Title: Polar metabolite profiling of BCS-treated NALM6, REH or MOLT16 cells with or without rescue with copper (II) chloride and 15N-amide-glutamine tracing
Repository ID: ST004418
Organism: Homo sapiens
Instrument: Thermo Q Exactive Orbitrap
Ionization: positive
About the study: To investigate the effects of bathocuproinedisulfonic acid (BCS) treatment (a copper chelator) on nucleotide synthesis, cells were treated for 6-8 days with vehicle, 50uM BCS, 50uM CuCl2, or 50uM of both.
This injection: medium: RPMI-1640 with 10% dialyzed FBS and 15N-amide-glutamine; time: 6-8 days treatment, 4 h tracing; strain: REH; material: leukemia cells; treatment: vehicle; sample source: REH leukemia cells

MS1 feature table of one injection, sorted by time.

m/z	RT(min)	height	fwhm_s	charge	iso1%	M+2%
290.145	11.58	7.4e4	12	-	-	-
312.018	11.58	6.5e4	48	-	-	-
162.040	11.60	3.0e5	64	-	-	-
271.053	11.60	2.5e5	31	-	-	-
398.108	11.60	1.7e5	40	-	-	-
446.034	11.60	1.3e5	27	-	-	-
475.069	11.60	1.1e5	18	-	-	-
196.983	11.60	9.2e4	25	-	-	-
461.015	11.60	8.0e4	21	-	-	-
507.091	11.60	7.0e4	10	-	-	-
181.009	11.63	7.1e5	25	-	-	-
334.076	11.63	5.5e5	31	1	14	-
645.129	11.63	3.4e5	16	1	32	-
330.028	11.63	2.6e5	31	-	-	-
519.103	11.63	1.9e5	19	-	-	-
518.076	11.63	7.9e4	34	-	-	-
482.997	11.65	2.0e5	27	-	-	-
334.984	11.65	1.7e5	22	-	-	-
424.088	11.65	1.1e5	25	-	-	-
468.016	11.65	8.6e4	19	-	-	-
395.109	11.68	2.0e5	16	-	-	-
290.097	11.68	1.1e5	16	-	-	-
334.000	11.68	7.1e4	25	-	-	-
340.079	11.70	4.1e5	10	-	-	-
261.036	11.70	1.5e5	16	-	-	-
361.086	11.70	1.4e5	16	-	-	-
343.084	11.70	1.1e5	12	-	-	-
128.071	11.70	6.9e4	166	-	-	-
89.071	11.70	6.6e4	455	-	-	-
190.054	11.70	6.6e4	27	-	-	-
425.083	11.72	1.8e5	22	-	-	-
313.063	11.72	1.2e5	12	-	-	-
240.071	11.72	7.5e4	19	-	-	-
453.026	11.72	7.4e4	12	-	-	-
474.085	11.75	2.1e5	19	-	-	-
146.165	11.75	1.5e5	45	-	-	-
333.042	11.75	1.3e5	18	-	-	-
442.097	11.75	9.7e4	28	-	-	-
147.029	11.77	6.8e5	42	-	-	-
336.091	11.77	2.7e5	21	-	-	-
444.078	11.77	2.4e5	10	-	-	-
469.129	11.77	2.1e5	18	-	-	-
377.081	11.77	1.9e5	16	-	-	-
449.034	11.77	1.7e5	10	-	-	-
742.003	11.77	1.3e5	18	-	-	-
448.050	11.77	1.2e5	15	-	-	-
274.066	11.77	1.1e5	12	-	-	-
410.091	11.77	1.0e5	31	-	-	-
424.029	11.77	9.5e4	9	-	-	-
126.019	11.77	8.3e4	40	-	-	-
175.144	11.77	6.5e4	15	-	-	-
465.007	11.77	6.5e4	7	-	-	-
386.080	11.77	6.5e4	6	-	-	-
260.039	11.80	5.4e5	12	-	-	-
216.050	11.80	5.0e5	13	-	-	-
319.064	11.80	3.0e5	99	-	-	-
598.000	11.80	2.3e5	22	-	-	-
410.072	11.80	1.8e5	57	-	-	-
172.024	11.80	1.8e5	43	-	-	-
261.021	11.80	1.2e5	12	-	-	-
555.022	11.80	9.8e4	9	-	-	-
383.091	11.80	9.7e4	30	-	-	-
291.031	11.80	9.4e4	13	-	-	-
485.012	11.80	9.1e4	18	-	-	-
414.977	11.80	8.4e4	16	-	-	-
336.003	11.80	7.8e4	15	-	-	-
410.021	11.80	7.6e4	7	-	-	-
358.981	11.80	7.6e4	18	-	-	-
450.066	11.80	7.0e4	9	-	-	-
382.096	11.80	6.8e4	49	-	-	-
233.026	11.82	6.5e5	12	-	-	-
174.998	11.82	5.0e5	21	-	-	-
319.076	11.82	3.9e5	19	1	12	-
238.038	11.82	3.2e5	12	-	-	-
255.008	11.82	2.6e5	21	-	-	-
477.084	11.82	2.4e5	19	-	-	-
635.138	11.82	2.0e5	16	1	25	-
616.159	11.82	1.7e5	18	-	-	-
445.039	11.82	1.7e5	13	-	-	-
451.049	11.82	1.4e5	10	-	-	-
740.009	11.82	1.4e5	15	-	-	-
434.091	11.82	1.2e5	27	-	-	-
467.022	11.82	9.9e4	16	-	-	-
472.129	11.82	9.3e4	22	-	-	-
432.054	11.82	8.6e4	10	-	-	-
422.092	11.82	8.5e4	31	-	-	-
462.054	11.82	7.4e4	12	-	-	-
211.019	11.85	3.2e5	24	-	-	-
336.999	11.85	2.7e5	16	-	-	-
332.044	11.85	1.8e5	12	-	-	-
268.066	11.85	1.7e5	16	-	-	-
261.071	11.85	1.7e5	13	-	-	-
446.093	11.85	1.5e5	15	-	-	-
289.066	11.85	1.2e5	27	-	-	-
467.007	11.85	1.2e5	12	-	-	-
180.078	11.85	1.2e5	15	-	-	-
443.094	11.85	1.1e5	13	-	-	-
473.032	11.85	9.4e4	9	-	-	-
426.067	11.85	7.0e4	12	-	-	-
436.107	11.85	6.8e4	45	-	-	-
320.108	11.85	6.4e4	10	-	-	-
244.045	11.87	7.5e5	13	1	12	-
193.009	11.87	1.7e5	22	-	-	-
266.026	11.87	1.6e5	13	-	-	-
323.045	11.87	1.2e5	13	-	-	-
537.039	11.87	1.1e5	33	-	-	-
427.099	11.87	8.4e4	22	-	-	-
469.990	11.87	7.7e4	21	-	-	-
172.061	11.87	7.6e4	12	-	-	-
619.163	11.90	6.0e5	13	1	19	-
229.045	11.90	3.6e5	16	-	-	-
338.071	11.90	3.2e5	16	-	-	-
360.052	11.90	2.8e5	16	-	-	-
348.055	11.90	2.4e5	18	-	-	-
487.028	11.90	1.5e5	18	-	-	-
226.035	11.90	1.2e5	13	-	-	-
289.102	11.90	1.1e5	13	-	-	-
326.071	11.90	9.3e4	15	-	-	-
641.146	11.90	7.9e4	10	-	-	-
376.026	11.90	7.3e4	7	-	-	-
282.000	11.90	7.3e4	10	-	-	-
460.078	11.90	7.2e4	9	-	-	-
270.982	11.90	7.1e4	18	-	-	-
277.102	11.92	5.6e5	13	1	11	-
443.051	11.92	3.2e5	15	1	23	-
359.057	11.92	2.8e5	40	-	-	-
465.033	11.92	2.1e5	15	1	31	-
259.092	11.92	1.8e5	13	-	-	-
593.080	11.92	1.6e5	15	-	-	-
203.150	11.92	1.5e5	19	-	-	-
344.057	11.92	1.4e5	16	-	-	-
340.087	11.92	1.3e5	19	-	-	-
355.097	11.92	1.1e5	18	-	-	-
404.021	11.92	1.1e5	16	-	-	-
590.089	11.92	1.0e5	15	-	-	-
697.049	11.92	9.6e4	7	-	-	-
194.030	11.92	8.3e4	9	-	-	-
313.142	11.92	7.5e4	369	-	-	-
315.066	11.92	7.5e4	12	-	-	-
123.041	11.95	7.6e5	16	1	14	15
164.067	11.95	5.9e5	21	1	12	15
388.047	11.95	5.5e5	15	1	16	-
195.025	11.95	5.1e5	13	-	-	-
269.037	11.95	2.0e5	13	-	-	-
82.014	11.95	1.2e5	18	-	-	-
197.023	11.95	8.1e4	12	-	-	-
274.040	11.95	6.9e4	12	-	-	-
746.096	11.97	1.8e5	19	-	-	-
454.096	11.97	1.8e5	13	1	32	-
358.097	11.97	1.5e5	18	-	-	-
236.051	11.97	1.4e5	13	-	-	-
213.036	11.97	7.3e4	12	-	-	-
352.086	12.00	5.9e5	34	1	15	-
115.039	12.00	1.7e5	64	-	-	-
617.945	12.00	1.1e5	55	-	-	-
117.114	12.00	1.0e5	15	-	-	-
181.084	12.00	9.9e4	48	-	-	-
127.059	12.00	9.8e4	46	-	-	-
382.133	12.00	6.9e4	45	-	-	-
226.993	12.00	6.7e4	16	-	-	-
242.175	12.02	7.9e4	484	-	-	-
263.087	12.05	8.2e5	13	1	10	-
180.079	12.05	1.6e5	45	-	-	-
205.086	12.05	9.2e4	423	-	-	-
249.071	12.07	6.3e5	13	1	10	-
245.076	12.07	3.6e5	13	-	-	-
180.095	12.07	1.2e5	39	-	-	-
180.094	12.07	1.1e5	43	-	-	-
285.069	12.07	8.1e4	10	-	-	-
337.075	12.10	2.6e5	102	-	-	-
461.358	12.10	1.2e5	193	-	-	-
162.084	12.10	8.9e4	27	-	-	-
259.021	12.10	7.1e4	7	-	-	-
717.977	12.12	2.3e5	16	1	39	21
428.083	12.15	4.0e5	33	1	15	-
142.939	12.15	1.2e5	15	-	-	-
427.086	12.15	9.7e4	31	-	-	-
162.071	12.15	9.0e4	10	-	-	-
716.978	12.15	7.7e4	13	-	-	-
312.037	12.15	7.6e4	13	-	-	-
201.040	12.15	6.6e4	12	-	-	-
739.960	12.17	1.0e5	15	-	-	-
523.930	12.17	8.4e4	13	-	-	-
567.920	12.17	8.3e4	13	-	-	-
564.945	12.17	7.4e4	16	-	-	-
215.081	12.17	7.2e4	9	-	-	-
524.970	12.20	5.3e5	16	1	25	13
444.031	12.20	2.0e5	33	-	-	-
97.029	12.20	1.8e5	19	-	-	-
529.924	12.20	1.2e5	18	1	45	-
525.953	12.20	1.1e5	16	-	-	-
570.950	12.20	9.4e4	16	-	-	-
431.383	12.20	7.3e4	144	-	-	-
502.003	12.22	8.3e5	16	-	-	-
506.942	12.22	4.8e5	15	-	-	-
547.973	12.22	4.7e5	16	-	-	-
992.908	12.22	1.5e5	12	-	-	-
97.027	12.22	1.4e5	15	-	-	-
618.070	12.22	1.3e5	24	-	-	-
622.933	12.22	9.8e4	9	-	-	-
566.977	12.22	9.6e4	15	-	-	-
617.819	12.22	9.3e4	36	-	-	-
523.972	12.25	1.4e5	16	-	-	-
457.303	12.25	9.7e4	193	-	-	-
562.964	12.25	8.8e4	16	-	-	-
305.049	12.25	7.3e4	15	-	-	-
320.060	12.27	7.0e5	15	1	12	-
439.938	12.27	1.6e5	18	-	-	-
529.938	12.27	1.5e5	41	-	-	-
706.078	12.27	1.3e5	10	-	-	-
243.026	12.27	1.2e5	21	-	-	-
401.102	12.27	8.3e4	17	-	-	-
416.985	12.27	8.2e4	30	-	-	-
97.991	12.27	8.1e4	416	-	-	-
565.995	12.27	7.3e4	16	-	-	-
384.076	12.30	4.2e5	18	1	13	-
417.969	12.30	3.7e5	17	-	-	-
310.008	12.30	1.2e5	17	-	-	-
127.039	12.30	1.0e5	20	-	-	-
162.084	12.30	8.7e4	36	-	-	-
176.995	12.30	8.3e4	12	-	-	-
389.031	12.32	1.8e5	17	-	-	-
706.222	12.32	1.2e5	18	-	-	-
356.081	12.32	1.2e5	17	-	-	-
292.981	12.32	8.0e4	15	-	-	-
699.964	12.32	7.8e4	11	-	-	-
618.320	12.32	7.7e4	26	-	-	-
396.075	12.32	7.1e4	23	-	-	-
341.002	12.35	5.3e5	23	-	-	-
297.055	12.35	4.0e5	17	1	14	15
362.984	12.35	2.7e5	21	-	-	-
245.040	12.35	1.7e5	14	-	-	-
406.058	12.35	1.1e5	57	-	-	-
206.083	12.35	1.1e5	66	-	-	-
261.992	12.35	7.8e4	12	-	-	-
315.066	12.35	6.7e4	21	-	-	-
256.030	12.37	2.7e5	15	-	-	-
236.998	12.37	1.4e5	20	-	-	-
529.083	12.37	7.0e4	32	-	-	-
303.045	12.37	6.6e4	9	-	-	-
301.065	12.37	6.6e4	21	-	-	-
618.195	12.40	1.2e5	35	-	-	-
230.990	12.40	7.9e4	14	-	-	-
322.991	12.42	7.1e5	21	-	-	-
384.966	12.42	1.0e5	32	-	-	-
609.076	12.42	9.8e4	14	-	-	-
363.066	12.45	9.8e4	17	-	-	-
484.989	12.52	6.3e5	15	-	-	-
483.991	12.52	6.0e5	17	-	-	-
506.958	12.52	3.2e5	20	-	-	-
547.989	12.52	7.3e4	18	-	-	-
289.016	12.52	7.2e4	24	-	-	-
528.941	12.52	6.9e4	27	-	-	-
270.148	12.52	6.8e4	65	-	-	-
114.045	12.52	6.6e4	8	-	-	-
507.955	12.55	7.3e5	21	1	27	14
505.959	12.55	2.4e5	20	-	-	-
283.063	12.55	8.8e4	57	-	-	-
371.012	12.55	7.9e4	17	-	-	-
546.989	12.55	7.5e4	18	-	-	-
284.059	12.57	3.0e5	63	-	-	-
548.986	12.57	1.2e5	11	-	-	-
249.024	12.57	9.2e4	17	-	-	-
353.002	12.57	8.0e4	21	-	-	-
162.070	12.57	7.1e4	35	-	-	-
342.042	12.60	8.8e4	18	-	-	-
266.050	12.62	1.5e5	17	-	-	-
271.005	12.62	1.4e5	15	-	-	-
335.071	12.62	7.6e4	15	-	-	-
383.092	12.62	6.6e4	21	-	-	-
263.087	12.65	2.3e5	15	-	-	-
383.021	12.65	2.3e5	17	-	-	-
640.042	12.65	9.1e4	14	-	-	-
405.043	12.65	8.1e4	15	-	-	-
292.987	12.65	7.6e4	14	-	-	-
370.075	12.65	7.1e4	15	-	-	-
306.092	12.67	7.3e5	12	1	10	-
328.074	12.67	7.1e5	12	-	-	-
248.040	12.67	3.3e5	15	-	-	-
400.088	12.67	2.2e5	15	-	-	-
344.048	12.67	1.5e5	14	-	-	-
378.065	12.67	1.3e5	18	-	-	-
329.070	12.67	1.2e5	14	-	-	-
307.088	12.67	1.1e5	14	-	-	-
286.979	12.67	7.8e4	12	-	-	-
361.039	12.70	2.9e5	23	-	-	-
180.081	12.70	8.0e4	18	-	-	-
189.160	12.72	4.0e5	18	1	9	-
709.788	12.72	3.2e5	71	-	-	-
259.938	12.72	1.1e5	18	-	-	-
827.752	12.72	1.0e5	42	-	-	-
709.931	12.75	5.1e5	61	-	-	-
828.087	12.75	2.7e5	23	2	75	-
828.254	12.75	2.5e5	27	3	79	-
993.504	12.75	2.3e5	53	1	24	-
993.904	12.75	2.0e5	48	-	-	-
464.940	12.75	1.6e5	17	-	-	-
345.049	12.75	1.3e5	18	-	-	-
232.042	12.75	9.8e4	24	-	-	-
320.000	12.75	9.6e4	21	-	-	-
176.140	12.75	8.0e4	21	-	-	-
243.964	12.77	8.5e5	17	1	7	4
284.991	12.77	2.0e5	18	-	-	-
710.503	12.77	2.0e5	38	-	-	-
994.104	12.77	1.6e5	45	-	-	-
304.022	12.77	1.2e5	18	-	-	-
573.046	12.77	9.9e4	21	-	-	-
424.101	12.80	6.7e5	12	1	17	-
362.036	12.80	3.1e5	15	1	13	-
402.086	12.80	2.0e5	18	-	-	-
483.973	12.80	8.6e4	14	-	-	-
710.074	12.82	4.5e5	64	-	-	-
333.092	12.82	2.8e5	15	1	15	-
827.920	12.82	2.1e5	29	2	94	-
709.644	12.82	1.7e5	26	-	-	-
302.242	12.82	1.4e5	268	-	-	-
463.071	12.82	1.2e5	20	-	-	-
828.754	12.82	1.1e5	29	-	-	-
407.984	12.82	1.0e5	21	-	-	-
710.217	12.85	4.7e5	47	-	-	-
480.098	12.85	3.7e5	18	1	18	-
710.646	12.85	1.3e5	24	-	-	-
321.044	12.85	1.2e5	26	-	-	-
343.026	12.85	8.5e4	26	-	-	-
710.788	12.85	7.0e4	45	-	-	-
485.053	12.87	1.8e5	17	1	21	-
369.248	12.87	1.6e5	24	1	22	-
453.954	12.87	8.8e4	23	-	-	-
397.087	12.87	8.4e4	26	-	-	-
710.360	12.90	3.2e5	56	-	-	-
115.087	12.90	1.7e5	20	-	-	-
116.071	12.92	7.4e5	20	1	6	-
185.129	12.92	1.4e5	6	-	-	-
621.315	12.95	2.4e5	45	-	-	-
993.303	12.97	1.6e5	68	1	50	-
180.972	12.97	1.3e5	26	-	-	-
511.093	13.00	6.7e4	32	-	-	-
446.094	13.02	2.2e5	18	1	16	-
621.440	13.02	2.0e5	65	-	-	-
451.049	13.02	6.8e4	20	-	-	-
253.103	13.05	4.7e5	30	1	12	-
162.962	13.05	2.5e5	30	-	-	-
536.008	13.05	1.1e5	27	-	-	-
621.691	13.07	1.4e5	56	-	-	-
184.944	13.07	1.3e5	33	-	-	-
993.102	13.07	7.6e4	26	-	-	-
710.931	13.10	6.5e4	30	-	-	-
339.054	13.15	1.0e5	15	-	-	-
621.815	13.15	1.0e5	11	-	-	-
621.064	13.15	8.5e4	27	-	-	-
545.966	13.18	2.2e5	23	1	42	39
171.029	13.18	6.8e4	17	-	-	-
523.999	13.20	6.5e5	18	1	21	19
548.960	13.20	2.6e5	18	1	34	27
993.704	13.20	2.2e5	57	-	-	-
589.984	13.20	2.2e5	20	1	29	17
586.993	13.20	1.2e5	15	1	44	33
566.967	13.20	1.2e5	23	-	-	-
386.071	13.20	1.1e5	17	-	-	-
190.050	13.20	1.0e5	500	-	-	-
421.108	13.20	1.0e5	15	-	-	-
345.044	13.23	4.5e5	15	1	16	-
621.190	13.23	1.8e5	30	-	-	-
621.565	13.23	1.7e5	59	-	-	-
407.042	13.23	1.7e5	18	-	-	-
385.059	13.23	1.4e5	15	-	-	-
599.065	13.23	1.1e5	14	-	-	-
317.049	13.23	9.7e4	15	-	-	-
563.975	13.23	7.7e4	20	-	-	-
380.081	13.25	8.0e5	17	1	12	-
401.010	13.25	4.4e5	15	1	16	-
407.019	13.25	1.4e5	17	-	-	-
565.984	13.25	9.8e4	21	-	-	-
406.005	13.25	8.5e4	15	-	-	-
243.157	13.25	7.7e4	18	-	-	-
327.033	13.25	6.9e4	17	-	-	-
570.938	13.28	7.4e4	23	-	-	-
347.071	13.30	3.5e5	14	1	13	-
155.048	13.30	9.3e4	18	-	-	-
369.052	13.33	9.1e4	14	-	-	-
988.643	13.33	6.6e4	14	-	-	-
513.120	13.35	7.3e4	15	-	-	-
368.081	13.35	6.5e4	21	-	-	-
161.129	13.40	5.4e5	21	1	8	-
144.102	13.40	2.5e5	23	-	-	-
393.003	13.48	1.4e5	17	-	-	-
366.065	13.51	7.8e5	18	1	14	-
371.021	13.51	4.6e5	17	1	14	-
331.028	13.51	1.4e5	17	-	-	-
155.048	13.61	6.7e4	17	-	-	-
172.982	13.71	7.4e4	26	-	-	-
234.982	13.74	1.7e5	15	-	-	-
146.165	13.81	5.8e5	32	-	-	-
347.071	13.91	1.4e5	12	1	33	-
384.294	13.91	7.6e4	441	-	-	-
129.018	13.91	7.5e4	17	-	-	-
184.181	13.94	2.6e5	419	-	-	-
501.157	13.94	1.7e5	12	1	22	-
382.014	13.94	1.7e5	18	-	-	-
441.134	13.94	1.2e5	12	-	-	-
